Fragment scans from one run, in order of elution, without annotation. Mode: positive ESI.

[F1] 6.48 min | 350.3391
BEGIN PEAKS
95.0840: I = 59
97.0993: I = 47
107.0943: I = 49
125.0936: I = 47
133.1001: I = 47
137.0974: I = 49
142.1273: I = 49
151.1055: I = 41
152.1470: I = 53
175.1093: I = 49
179.0714: I = 45
219.2167: I = 42
269.1247: I = 41
277.1900: I = 56
289.2910: I = 47
303.9017: I = 52
307.1997: I = 41
310.2209: I = 50
321.3138: I = 117
333.3174: I = 41
348.2525: I = 47
350.3405: I = 999
END PEAKS

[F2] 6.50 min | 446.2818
BEGIN PEAKS
89.0623: I = 60
117.9574: I = 59
133.0888: I = 51
137.1292: I = 45
138.0242: I = 45
144.1371: I = 48
158.1136: I = 44
231.1200: I = 43
243.1949: I = 45
247.1495: I = 48
266.1037: I = 44
291.1664: I = 44
318.2545: I = 51
367.1173: I = 47
391.3768: I = 51
401.1624: I = 49
410.2904: I = 51
422.8868: I = 57
424.2016: I = 46
444.3054: I = 55
444.3380: I = 46
446.2849: I = 999
END PEAKS

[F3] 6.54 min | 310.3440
BEGIN PEAKS
137.1022: I = 11
141.1610: I = 10
144.9794: I = 8
154.9934: I = 12
155.0305: I = 10
172.2035: I = 10
177.0135: I = 7
187.9656: I = 8
227.0804: I = 7
249.1402: I = 7
251.8239: I = 6
268.2931: I = 8
268.7790: I = 8
277.2201: I = 12
282.8385: I = 8
286.1821: I = 7
290.1654: I = 8
291.2037: I = 7
301.1120: I = 7
305.9977: I = 10
310.3467: I = 999
END PEAKS

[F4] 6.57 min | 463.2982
BEGIN PEAKS
124.0808: I = 37
144.0726: I = 45
243.1205: I = 37
251.1712: I = 39
253.1887: I = 59
259.0796: I = 39
269.1788: I = 97
276.2700: I = 39
337.1615: I = 38
359.2487: I = 64
369.1757: I = 37
370.0481: I = 38
397.1743: I = 53
399.1560: I = 45
421.1989: I = 86
422.2008: I = 44
431.2756: I = 45
431.7900: I = 66
439.2005: I = 114
439.2537: I = 66
461.2434: I = 41
463.3030: I = 999
END PEAKS

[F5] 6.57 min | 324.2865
BEGIN PEAKS
81.0685: I = 40
95.0830: I = 87
97.1003: I = 79
99.0457: I = 41
103.0649: I = 43
107.0880: I = 45
119.0820: I = 49
137.1354: I = 51
155.1550: I = 40
198.1557: I = 41
214.1896: I = 43
223.2102: I = 42
245.2334: I = 86
261.1146: I = 45
263.2449: I = 44
284.2630: I = 42
301.1778: I = 42
302.0799: I = 48
306.2772: I = 270
309.1707: I = 44
311.6849: I = 49
324.2885: I = 999
END PEAKS

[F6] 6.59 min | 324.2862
BEGIN PEAKS
87.0471: I = 97
107.0848: I = 116
121.1009: I = 110
123.1127: I = 106
142.8423: I = 118
144.0700: I = 142
150.0894: I = 97
181.0851: I = 97
186.2230: I = 185
203.1219: I = 104
224.8721: I = 104
240.1871: I = 106
245.2319: I = 179
265.1431: I = 110
268.1362: I = 110
277.0905: I = 100
292.1278: I = 106
303.2150: I = 120
305.2478: I = 120
306.2761: I = 104
312.1624: I = 110
324.2899: I = 999
END PEAKS

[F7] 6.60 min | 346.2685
BEGIN PEAKS
105.0707: I = 110
133.0977: I = 105
135.1190: I = 88
149.1267: I = 75
155.1419: I = 79
169.1275: I = 88
196.1148: I = 107
245.0697: I = 77
247.2430: I = 90
299.2552: I = 110
301.1841: I = 83
305.2005: I = 90
307.2310: I = 88
311.1475: I = 107
311.2347: I = 105
324.6877: I = 121
325.1541: I = 114
327.2317: I = 99
333.1700: I = 110
335.1856: I = 97
344.3235: I = 99
346.2704: I = 999
END PEAKS

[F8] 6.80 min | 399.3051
BEGIN PEAKS
85.1008: I = 23
121.0618: I = 24
161.1280: I = 24
175.1196: I = 23
213.1068: I = 21
248.0727: I = 23
256.8413: I = 26
259.2070: I = 22
272.2284: I = 22
281.1434: I = 22
296.2991: I = 25
311.2555: I = 22
311.2921: I = 352
312.2948: I = 124
322.1962: I = 29
340.1847: I = 23
359.2113: I = 30
360.2164: I = 25
397.2743: I = 39
397.3017: I = 25
397.3448: I = 29
399.3076: I = 999
END PEAKS

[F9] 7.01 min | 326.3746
BEGIN PEAKS
109.0984: I = 64
121.1006: I = 49
124.0809: I = 50
129.9891: I = 43
176.8866: I = 44
193.0504: I = 45
197.0445: I = 51
230.7512: I = 46
233.1367: I = 37
249.1436: I = 51
266.2500: I = 38
268.2053: I = 51
273.1759: I = 65
282.2868: I = 39
283.2741: I = 47
299.3398: I = 41
308.1883: I = 57
308.2901: I = 45
309.2795: I = 104
321.1372: I = 36
324.2368: I = 36
326.3774: I = 999
END PEAKS

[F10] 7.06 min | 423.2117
BEGIN PEAKS
89.0623: I = 97
131.0074: I = 99
133.0832: I = 553
135.0451: I = 99
175.1462: I = 104
176.1538: I = 117
177.1908: I = 95
179.1567: I = 139
183.2179: I = 104
187.1504: I = 99
195.1276: I = 106
208.1708: I = 99
239.1501: I = 337
240.1488: I = 99
296.2036: I = 121
301.0599: I = 95
321.1330: I = 99
393.3002: I = 126
394.2243: I = 106
421.2945: I = 172
421.3506: I = 285
423.2168: I = 999
END PEAKS

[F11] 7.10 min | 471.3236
BEGIN PEAKS
91.0814: I = 50
111.0681: I = 62
133.0848: I = 47
144.0842: I = 60
166.0864: I = 49
177.1102: I = 72
210.1169: I = 57
215.0201: I = 45
217.1499: I = 62
221.1405: I = 49
226.8311: I = 49
285.1623: I = 48
330.7513: I = 59
331.2473: I = 76
341.2062: I = 47
364.6991: I = 70
398.6622: I = 56
409.2000: I = 49
410.2372: I = 50
456.3424: I = 49
469.3119: I = 117
471.3297: I = 999
END PEAKS

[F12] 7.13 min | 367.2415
BEGIN PEAKS
148.0892: I = 48
156.9790: I = 49
158.9877: I = 48
173.0076: I = 105
186.9894: I = 59
201.1452: I = 45
231.2252: I = 41
253.0501: I = 53
270.3107: I = 83
277.1000: I = 49
282.1285: I = 58
283.1558: I = 45
306.2197: I = 53
317.1644: I = 52
323.1506: I = 43
324.3323: I = 43
325.6562: I = 41
341.1617: I = 51
346.1618: I = 56
365.1302: I = 245
365.2657: I = 43
367.2446: I = 999
END PEAKS

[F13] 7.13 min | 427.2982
BEGIN PEAKS
89.0600: I = 172
95.0827: I = 132
111.1151: I = 127
117.0595: I = 125
175.1511: I = 147
189.0170: I = 161
232.1371: I = 132
273.0304: I = 319
301.0593: I = 147
308.2255: I = 156
310.2940: I = 143
319.3018: I = 127
329.1869: I = 143
336.3272: I = 357
347.3209: I = 132
354.3365: I = 134
363.2900: I = 138
367.2441: I = 183
381.3260: I = 140
385.1506: I = 500
393.2126: I = 136
427.3028: I = 999
END PEAKS

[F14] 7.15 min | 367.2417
BEGIN PEAKS
95.0478: I = 100
111.1142: I = 85
115.1061: I = 80
125.1424: I = 95
145.0125: I = 83
147.0810: I = 102
147.1317: I = 129
181.0500: I = 75
185.0081: I = 81
249.0768: I = 93
261.0431: I = 105
269.3039: I = 80
273.1355: I = 129
293.2798: I = 134
305.1758: I = 105
309.2047: I = 78
341.1637: I = 124
346.1277: I = 80
349.2896: I = 98
365.2235: I = 100
365.2643: I = 218
367.2462: I = 999
END PEAKS

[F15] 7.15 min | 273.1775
BEGIN PEAKS
90.9693: I = 135
121.0618: I = 171
135.0842: I = 89
159.0907: I = 155
177.0475: I = 181
184.0672: I = 185
213.2114: I = 129
221.8261: I = 63
230.2170: I = 178
231.2253: I = 36
248.2325: I = 191
256.0763: I = 155
256.1974: I = 132
265.2109: I = 178
273.1807: I = 999
END PEAKS

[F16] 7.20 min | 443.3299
BEGIN PEAKS
89.0594: I = 47
107.0505: I = 46
133.0884: I = 53
141.0897: I = 50
151.0939: I = 80
152.0996: I = 58
153.1057: I = 55
179.0445: I = 53
189.1566: I = 50
193.1078: I = 46
199.1110: I = 90
203.0557: I = 49
213.1126: I = 59
283.1123: I = 56
361.3228: I = 82
362.3311: I = 77
409.2539: I = 57
416.2807: I = 49
418.7784: I = 46
441.3137: I = 86
441.3654: I = 61
443.3330: I = 999
END PEAKS

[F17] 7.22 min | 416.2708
BEGIN PEAKS
141.0875: I = 55
143.0851: I = 40
147.1150: I = 38
169.2052: I = 36
195.1156: I = 36
221.1333: I = 51
227.0831: I = 33
227.1550: I = 39
238.2355: I = 35
256.2009: I = 39
257.2229: I = 33
265.1691: I = 38
269.2226: I = 37
273.1555: I = 33
318.1972: I = 51
329.8182: I = 45
345.2253: I = 33
365.2430: I = 34
409.2947: I = 33
413.2703: I = 35
414.7646: I = 37
416.2744: I = 999
END PEAKS

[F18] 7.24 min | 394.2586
BEGIN PEAKS
93.0713: I = 59
135.1190: I = 53
149.1448: I = 52
177.1111: I = 101
200.0108: I = 68
209.1192: I = 49
219.0044: I = 54
258.2180: I = 48
291.1963: I = 62
295.2484: I = 51
312.3169: I = 49
335.2984: I = 49
348.1934: I = 64
353.2437: I = 67
353.2737: I = 63
354.2020: I = 59
371.2349: I = 49
383.2409: I = 49
391.7625: I = 55
392.1993: I = 50
392.2508: I = 108
394.2607: I = 999
END PEAKS

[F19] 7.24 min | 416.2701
BEGIN PEAKS
145.0941: I = 710
169.1636: I = 710
183.1746: I = 614
187.1475: I = 674
195.1404: I = 746
199.1504: I = 602
201.1580: I = 638
227.1069: I = 674
290.0461: I = 638
292.9139: I = 602
295.1835: I = 686
330.0964: I = 771
348.2802: I = 963
353.3223: I = 590
361.2523: I = 771
380.3205: I = 771
386.2859: I = 999
393.2622: I = 927
397.2130: I = 674
414.2295: I = 686
414.3203: I = 903
414.4117: I = 626
END PEAKS

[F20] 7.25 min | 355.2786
BEGIN PEAKS
95.0440: I = 74
99.0728: I = 76
107.9668: I = 64
112.0498: I = 76
129.0736: I = 59
140.9858: I = 59
149.0986: I = 59
158.9979: I = 74
161.0523: I = 59
173.1552: I = 72
193.1632: I = 67
195.1018: I = 88
202.0453: I = 97
264.2363: I = 68
316.0634: I = 80
324.1852: I = 81
331.1857: I = 71
331.2928: I = 85
332.2151: I = 71
338.3007: I = 60
338.3428: I = 142
355.2836: I = 999
END PEAKS

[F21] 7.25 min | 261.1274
BEGIN PEAKS
135.0149: I = 92
158.9904: I = 81
193.0857: I = 83
196.2123: I = 16
203.1355: I = 75
230.1463: I = 111
249.1366: I = 45
259.2776: I = 66
261.1292: I = 999
END PEAKS

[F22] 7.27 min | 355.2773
BEGIN PEAKS
97.0998: I = 103
107.0792: I = 98
109.0987: I = 93
111.1131: I = 105
113.0567: I = 110
135.1117: I = 90
155.1786: I = 106
156.1445: I = 110
163.1463: I = 100
177.1637: I = 102
184.1776: I = 116
220.9373: I = 160
303.3077: I = 90
315.2989: I = 113
321.6743: I = 105
331.3029: I = 147
338.3400: I = 632
339.3331: I = 236
342.7032: I = 102
353.2313: I = 106
353.3589: I = 97
355.2790: I = 999
END PEAKS

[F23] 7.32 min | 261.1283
BEGIN PEAKS
82.0262: I = 81
161.0547: I = 87
185.0107: I = 83
186.9867: I = 80
203.1443: I = 100
222.1848: I = 54
222.9449: I = 41
243.9055: I = 102
261.1292: I = 999
END PEAKS

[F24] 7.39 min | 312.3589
BEGIN PEAKS
134.9964: I = 32
135.0405: I = 126
143.1064: I = 49
147.0787: I = 41
153.1231: I = 52
161.0964: I = 277
166.1255: I = 33
177.0543: I = 45
178.0633: I = 32
193.0858: I = 38
208.0184: I = 40
237.2228: I = 34
266.0740: I = 32
273.1752: I = 45
280.2000: I = 42
283.1461: I = 39
283.8330: I = 51
292.1788: I = 42
293.2786: I = 35
310.3086: I = 41
310.3400: I = 52
312.3613: I = 999
END PEAKS

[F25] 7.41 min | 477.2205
BEGIN PEAKS
85.0990: I = 190
89.0611: I = 293
91.0566: I = 178
109.1031: I = 187
111.1235: I = 231
113.1362: I = 184
133.0856: I = 534
152.0439: I = 184
177.1070: I = 216
197.2313: I = 196
221.1424: I = 184
241.2566: I = 302
283.1725: I = 368
329.3033: I = 184
380.2081: I = 190
390.1810: I = 184
397.2132: I = 190
474.3260: I = 184
475.2426: I = 314
475.2691: I = 228
475.3290: I = 590
477.2258: I = 999
END PEAKS

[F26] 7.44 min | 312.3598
BEGIN PEAKS
83.0824: I = 46
107.9607: I = 33
109.0990: I = 38
121.1013: I = 45
135.0437: I = 94
135.1307: I = 37
153.0887: I = 48
161.0960: I = 87
163.1505: I = 40
165.1420: I = 39
181.1681: I = 34
189.1240: I = 69
207.2098: I = 52
219.2048: I = 53
241.1936: I = 39
255.0998: I = 40
265.2047: I = 38
271.2084: I = 46
272.1400: I = 40
275.2779: I = 45
289.7007: I = 51
312.3617: I = 999
END PEAKS

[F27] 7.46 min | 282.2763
BEGIN PEAKS
94.0783: I = 161
96.0908: I = 158
97.1006: I = 166
100.0711: I = 163
112.1215: I = 188
125.1314: I = 283
135.1260: I = 161
139.1094: I = 163
161.1383: I = 182
183.0401: I = 174
186.0520: I = 191
194.1631: I = 182
205.1900: I = 163
209.1913: I = 174
219.2136: I = 349
220.2226: I = 174
237.2168: I = 169
237.2454: I = 180
243.2337: I = 169
251.1481: I = 155
264.2471: I = 191
282.2744: I = 999
END PEAKS

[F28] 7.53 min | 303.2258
BEGIN PEAKS
83.0806: I = 684
86.0953: I = 848
89.0580: I = 931
89.0745: I = 903
100.1199: I = 931
101.0561: I = 821
107.0733: I = 876
141.1608: I = 739
213.2378: I = 588
219.2137: I = 794
280.1101: I = 766
285.1860: I = 739
287.1623: I = 438
303.2241: I = 999
END PEAKS

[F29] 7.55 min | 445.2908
BEGIN PEAKS
85.0991: I = 77
89.0585: I = 90
90.9827: I = 67
105.0687: I = 72
123.0431: I = 68
131.0895: I = 67
133.0818: I = 64
161.1309: I = 79
177.0902: I = 83
187.1505: I = 87
217.2000: I = 68
221.1364: I = 83
326.7965: I = 87
329.2477: I = 77
348.2942: I = 67
379.2793: I = 85
426.7260: I = 70
427.3305: I = 70
429.3241: I = 77
442.2407: I = 69
443.3267: I = 187
445.2955: I = 999
END PEAKS

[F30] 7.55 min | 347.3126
BEGIN PEAKS
83.0843: I = 252
89.0586: I = 913
97.1002: I = 238
105.0687: I = 257
107.0693: I = 214
111.1165: I = 514
117.0943: I = 281
133.0877: I = 671
134.0914: I = 309
141.1728: I = 285
151.0987: I = 999
155.1767: I = 205
196.9884: I = 181
235.2409: I = 224
253.2534: I = 247
269.8469: I = 176
285.2747: I = 309
301.2085: I = 200
307.2626: I = 200
347.3092: I = 599
END PEAKS

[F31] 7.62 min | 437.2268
BEGIN PEAKS
83.0497: I = 37
90.9732: I = 37
111.0807: I = 32
133.0863: I = 32
141.1703: I = 33
145.0966: I = 39
147.1126: I = 30
151.0761: I = 40
171.1133: I = 36
173.1317: I = 30
182.1016: I = 32
235.1369: I = 30
286.2928: I = 39
332.2879: I = 31
369.3004: I = 47
370.2542: I = 35
401.2646: I = 40
417.2327: I = 32
421.3324: I = 37
427.7911: I = 38
435.2874: I = 32
437.2304: I = 999
END PEAKS

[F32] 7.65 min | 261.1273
BEGIN PEAKS
125.0002: I = 111
133.0978: I = 93
165.1574: I = 49
203.1344: I = 166
210.1251: I = 85
243.7630: I = 99
245.1914: I = 99
245.2132: I = 67
261.1295: I = 999
END PEAKS

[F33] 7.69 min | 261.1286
BEGIN PEAKS
151.1640: I = 55
161.0295: I = 53
190.0007: I = 85
203.1387: I = 107
218.8512: I = 42
252.2973: I = 40
259.0565: I = 48
261.1298: I = 999
END PEAKS

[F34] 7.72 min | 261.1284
BEGIN PEAKS
82.0244: I = 79
177.1588: I = 88
215.8759: I = 74
219.1310: I = 97
239.8108: I = 36
261.1289: I = 999
END PEAKS

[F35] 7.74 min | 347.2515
BEGIN PEAKS
89.0584: I = 79
122.9061: I = 7
133.0999: I = 68
149.0257: I = 56
242.7662: I = 31
259.9478: I = 7
269.2550: I = 76
274.8585: I = 18
290.2495: I = 39
302.2451: I = 52
306.2756: I = 47
309.2364: I = 38
313.1862: I = 72
313.2743: I = 47
325.1646: I = 71
329.2507: I = 45
331.2617: I = 49
343.2199: I = 51
344.8257: I = 28
345.2472: I = 47
347.2552: I = 999
END PEAKS

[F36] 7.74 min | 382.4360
BEGIN PEAKS
95.0847: I = 40
135.1166: I = 36
149.1228: I = 49
212.2339: I = 57
214.2520: I = 35
215.2530: I = 41
221.2248: I = 44
229.0877: I = 42
249.0423: I = 58
277.2493: I = 39
296.7961: I = 34
297.0019: I = 35
322.1034: I = 36
337.2838: I = 35
338.3350: I = 87
339.3447: I = 53
342.3062: I = 46
361.2447: I = 34
380.2777: I = 37
380.4425: I = 40
380.8640: I = 42
382.4400: I = 999
END PEAKS

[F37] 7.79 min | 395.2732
BEGIN PEAKS
125.1315: I = 173
139.1510: I = 160
159.1135: I = 153
197.1084: I = 199
214.2488: I = 268
215.2479: I = 144
228.2632: I = 196
229.1843: I = 150
233.1635: I = 183
249.2625: I = 212
250.0801: I = 147
298.3503: I = 490
299.3528: I = 150
325.2690: I = 170
332.7197: I = 144
333.1700: I = 160
333.2028: I = 189
339.3230: I = 147
352.2011: I = 196
393.2152: I = 366
393.2490: I = 202
395.2747: I = 999
END PEAKS

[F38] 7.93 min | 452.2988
BEGIN PEAKS
87.0638: I = 87
89.0585: I = 104
95.0848: I = 89
103.0385: I = 106
117.0945: I = 106
125.0580: I = 87
139.0337: I = 95
173.1465: I = 116
223.0999: I = 109
232.1904: I = 84
274.1466: I = 84
311.2182: I = 126
369.2592: I = 95
392.3200: I = 89
411.3911: I = 86
413.3513: I = 124
417.4197: I = 93
449.3148: I = 98
450.3282: I = 151
450.3402: I = 122
450.3949: I = 124
452.3011: I = 999
END PEAKS

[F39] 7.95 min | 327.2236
BEGIN PEAKS
89.0548: I = 41
94.0668: I = 48
98.0655: I = 64
109.0991: I = 51
139.1088: I = 46
149.1353: I = 53
153.1252: I = 48
171.1343: I = 37
177.1591: I = 52
181.1602: I = 48
229.0700: I = 41
235.2348: I = 39
248.2363: I = 42
261.1079: I = 37
266.2528: I = 52
282.2782: I = 74
283.2603: I = 41
284.2668: I = 118
285.2819: I = 72
303.1217: I = 39
325.2658: I = 72
327.2267: I = 999
END PEAKS

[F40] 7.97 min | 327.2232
BEGIN PEAKS
95.0888: I = 181
125.0937: I = 137
135.1169: I = 119
142.0918: I = 82
166.1719: I = 73
175.1410: I = 73
201.1894: I = 99
205.2009: I = 101
216.9274: I = 154
233.0847: I = 73
246.1429: I = 81
248.2441: I = 73
265.2452: I = 82
266.2497: I = 92
269.1151: I = 77
280.0738: I = 114
283.2704: I = 93
284.2799: I = 81
285.2787: I = 82
325.2657: I = 81
325.3231: I = 88
327.2269: I = 999
END PEAKS

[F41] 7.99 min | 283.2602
BEGIN PEAKS
85.1034: I = 639
99.0910: I = 317
100.0741: I = 336
107.0835: I = 471
111.0786: I = 288
111.1185: I = 514
115.1105: I = 298
121.1012: I = 331
125.0941: I = 619
127.1486: I = 293
129.0927: I = 451
135.1161: I = 643
139.1145: I = 629
149.1314: I = 437
177.1688: I = 432
179.0713: I = 303
199.2039: I = 346
209.1999: I = 298
213.1827: I = 312
247.2404: I = 999
265.2535: I = 927
283.2574: I = 533
END PEAKS

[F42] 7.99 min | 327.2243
BEGIN PEAKS
90.9769: I = 128
107.0939: I = 84
158.9603: I = 70
163.1530: I = 132
167.1403: I = 88
199.1589: I = 136
215.1835: I = 130
248.2485: I = 258
249.7213: I = 103
264.2267: I = 134
266.2525: I = 95
280.2400: I = 70
282.2760: I = 84
283.2566: I = 24
284.2954: I = 330
285.2859: I = 136
285.3043: I = 130
299.2636: I = 121
312.0674: I = 35
312.1552: I = 77
325.2796: I = 108
327.2274: I = 999
END PEAKS

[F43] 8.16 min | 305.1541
BEGIN PEAKS
213.2290: I = 66
302.8338: I = 27
305.1567: I = 999
END PEAKS

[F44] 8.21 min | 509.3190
BEGIN PEAKS
109.0971: I = 135
142.9616: I = 170
144.0775: I = 203
189.1245: I = 200
209.1170: I = 179
211.1307: I = 167
254.1413: I = 176
283.1803: I = 156
318.1766: I = 147
337.1094: I = 167
359.2136: I = 135
381.2964: I = 173
418.3157: I = 162
418.8939: I = 226
491.3825: I = 156
502.3177: I = 176
506.3247: I = 141
506.3536: I = 191
506.5697: I = 165
507.3280: I = 203
507.3611: I = 170
509.3234: I = 999
END PEAKS

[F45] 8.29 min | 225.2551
BEGIN PEAKS
85.1000: I = 391
86.1049: I = 239
90.9745: I = 999
91.0132: I = 46
97.0964: I = 182
99.0100: I = 216
99.1169: I = 251
113.1315: I = 232
143.9532: I = 148
154.9711: I = 160
158.9639: I = 616
159.9559: I = 205
161.2068: I = 42
183.2074: I = 228
184.1946: I = 167
184.9869: I = 175
198.9543: I = 224
209.0247: I = 122
209.1657: I = 209
END PEAKS

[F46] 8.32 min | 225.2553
BEGIN PEAKS
85.1040: I = 283
90.9766: I = 826
91.0395: I = 179
111.0806: I = 312
127.1524: I = 323
141.9326: I = 191
155.1714: I = 306
158.9648: I = 999
165.1572: I = 306
177.9516: I = 214
184.9837: I = 294
200.9688: I = 381
END PEAKS

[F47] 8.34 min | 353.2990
BEGIN PEAKS
113.0799: I = 225
114.0874: I = 318
158.9573: I = 240
183.1740: I = 69
226.9592: I = 250
234.2274: I = 191
245.1498: I = 235
303.2312: I = 176
305.2620: I = 245
331.2932: I = 235
334.3141: I = 147
339.1237: I = 147
351.2293: I = 588
351.3575: I = 274
353.3006: I = 999
END PEAKS

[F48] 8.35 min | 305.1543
BEGIN PEAKS
191.1046: I = 57
239.0832: I = 30
283.7013: I = 78
303.1307: I = 45
305.1566: I = 999
END PEAKS

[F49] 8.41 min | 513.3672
BEGIN PEAKS
81.0318: I = 269
90.9732: I = 264
115.1134: I = 279
117.0921: I = 307
173.1520: I = 279
185.1324: I = 269
191.1302: I = 279
214.1557: I = 999
215.1575: I = 327
226.9483: I = 298
231.1880: I = 283
243.1737: I = 514
244.1796: I = 380
251.1767: I = 307
272.1974: I = 317
272.7119: I = 360
311.2174: I = 351
369.2573: I = 327
427.3223: I = 298
480.8200: I = 269
510.5524: I = 427
511.3901: I = 543
END PEAKS

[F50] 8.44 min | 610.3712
BEGIN PEAKS
80.9464: I = 42
117.0918: I = 47
149.0984: I = 44
245.1097: I = 47
283.2662: I = 47
303.2110: I = 36
377.2213: I = 40
418.3221: I = 38
540.3351: I = 36
554.8730: I = 44
555.3531: I = 46
575.8184: I = 46
575.8920: I = 39
576.3823: I = 999
576.8833: I = 434
577.3832: I = 250
577.8814: I = 80
586.7153: I = 46
587.0624: I = 40
607.4183: I = 110
608.4223: I = 70
608.7369: I = 42
END PEAKS

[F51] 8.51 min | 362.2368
BEGIN PEAKS
91.0493: I = 78
119.9850: I = 55
158.9610: I = 118
223.0141: I = 50
226.9525: I = 381
226.9816: I = 71
227.1795: I = 24
227.9511: I = 37
255.0909: I = 63
319.1785: I = 37
321.2976: I = 51
345.2001: I = 39
362.2419: I = 999
END PEAKS

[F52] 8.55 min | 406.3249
BEGIN PEAKS
221.0710: I = 27
277.2560: I = 23
336.9294: I = 106
360.3235: I = 735
360.3639: I = 25
361.3128: I = 78
369.3239: I = 116
387.7777: I = 27
401.9512: I = 59
404.2888: I = 118
406.3301: I = 999
END PEAKS

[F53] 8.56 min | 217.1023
BEGIN PEAKS
80.9483: I = 117
90.9748: I = 153
93.9373: I = 146
159.0883: I = 88
186.1252: I = 121
217.1023: I = 999
END PEAKS

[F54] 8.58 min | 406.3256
BEGIN PEAKS
81.0683: I = 98
138.0637: I = 129
170.1487: I = 63
178.1270: I = 120
266.2492: I = 124
296.1485: I = 56
342.6635: I = 131
360.3213: I = 429
360.4470: I = 28
361.3204: I = 56
367.3186: I = 42
377.3107: I = 96
390.3687: I = 101
402.0310: I = 103
406.3292: I = 999
END PEAKS

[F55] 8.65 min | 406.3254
BEGIN PEAKS
131.0941: I = 123
184.8786: I = 94
226.9483: I = 63
267.1500: I = 54
282.9824: I = 86
315.3142: I = 85
321.2580: I = 100
337.2442: I = 69
339.1767: I = 60
347.1772: I = 77
360.3243: I = 133
361.3210: I = 81
363.4313: I = 61
364.2930: I = 77
365.1254: I = 67
372.8517: I = 73
375.1187: I = 102
376.3184: I = 73
378.9019: I = 85
400.8553: I = 115
404.3615: I = 73
406.3259: I = 999
END PEAKS

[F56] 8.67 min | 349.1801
BEGIN PEAKS
113.0931: I = 82
114.0879: I = 75
191.1825: I = 68
221.2251: I = 75
230.8839: I = 85
276.8389: I = 25
281.1906: I = 63
291.1016: I = 78
303.3018: I = 53
304.2696: I = 87
309.1983: I = 71
321.3091: I = 109
341.3205: I = 78
347.2867: I = 138
347.3142: I = 53
349.1847: I = 999
END PEAKS

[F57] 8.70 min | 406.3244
BEGIN PEAKS
134.1055: I = 132
164.1411: I = 55
184.8840: I = 166
200.9496: I = 144
245.2414: I = 190
250.1780: I = 83
263.1574: I = 132
345.2812: I = 152
360.3230: I = 376
361.3284: I = 190
371.0708: I = 129
372.2794: I = 69
389.1789: I = 92
406.3289: I = 999
END PEAKS

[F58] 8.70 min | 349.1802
BEGIN PEAKS
107.0837: I = 18
114.0880: I = 51
114.1326: I = 25
175.1411: I = 35
211.1218: I = 43
226.2114: I = 64
265.1338: I = 61
287.7126: I = 56
303.2362: I = 44
303.3020: I = 37
304.8603: I = 27
307.2488: I = 69
315.7739: I = 18
316.0994: I = 34
322.3185: I = 62
331.2732: I = 49
335.1460: I = 33
338.0488: I = 36
347.1821: I = 51
347.2831: I = 84
349.1832: I = 999
END PEAKS

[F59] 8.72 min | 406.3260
BEGIN PEAKS
226.9516: I = 106
243.1610: I = 128
247.2123: I = 148
337.8626: I = 108
360.3250: I = 335
361.3318: I = 146
374.3001: I = 161
402.1120: I = 91
402.4793: I = 75
403.2263: I = 45
406.3280: I = 999
END PEAKS

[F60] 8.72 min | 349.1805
BEGIN PEAKS
111.0831: I = 54
111.1167: I = 57
113.0996: I = 50
151.1498: I = 72
238.2146: I = 47
321.3191: I = 63
324.2834: I = 31
349.1829: I = 999
END PEAKS

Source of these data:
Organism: Homo sapiens
Acquired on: maXis
Material: hand skin swab
Time: 4 months after first collection (Time2)
Extract: ethanol-water (1:1)
Method: maXis Impact, ESI positive
Dataset: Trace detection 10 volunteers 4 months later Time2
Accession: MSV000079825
